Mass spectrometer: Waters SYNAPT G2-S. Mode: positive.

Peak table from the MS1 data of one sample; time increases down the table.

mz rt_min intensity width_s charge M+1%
829.663 0.25 1.2e3 61 - -
308.026 0.31 2.9e2 41 - -
842.661 0.39 6.9e2 53 - -
802.641 0.39 4.6e2 49 - -
119.088 0.44 3.2e2 37 - -
497.599 0.53 5.1e2 34 - -
184.170 0.53 5.0e2 34 - -
356.683 0.53 4.0e2 37 - -
345.167 0.53 3.5e2 53 - -
338.688 0.53 3.5e2 29 - -
499.146 0.58 6.3e2 34 - -
799.608 0.58 3.9e2 34 - -
761.603 0.58 3.8e2 41 - -
374.655 0.58 3.3e2 29 - -
470.579 0.58 3.2e2 37 - -
487.502 0.64 6.6e2 49 - -
750.563 0.64 5.2e2 25 - -
751.218 0.72 1.0e3 54 - -
459.478 0.72 8.1e2 41 - -
389.191 0.78 6.2e2 41 - -
365.274 0.78 5.7e2 49 - -
367.153 0.78 4.8e2 45 - -
552.631 0.78 3.2e2 25 - -
233.162 0.86 5.7e2 25 - -
297.217 0.86 4.7e2 24 - -
734.529 0.86 4.2e2 36 - -
849.439 0.86 3.8e2 49 - -
472.352 0.92 1.3e3 49 - -
473.355 0.92 8.4e2 34 - -
745.548 0.92 6.6e2 29 - -
250.192 0.92 4.9e2 29 - -
278.951 0.92 4.8e2 29 - -
847.693 0.92 4.8e2 36 - -
298.346 0.92 4.7e2 20 - -
833.686 0.92 4.5e2 37 - -
136.941 1.00 7.5e2 37 - -
283.047 1.00 7.3e2 54 - -
750.550 1.00 7.0e2 17 - -
813.612 1.00 5.9e2 41 - -
318.278 1.00 4.8e2 34 - -
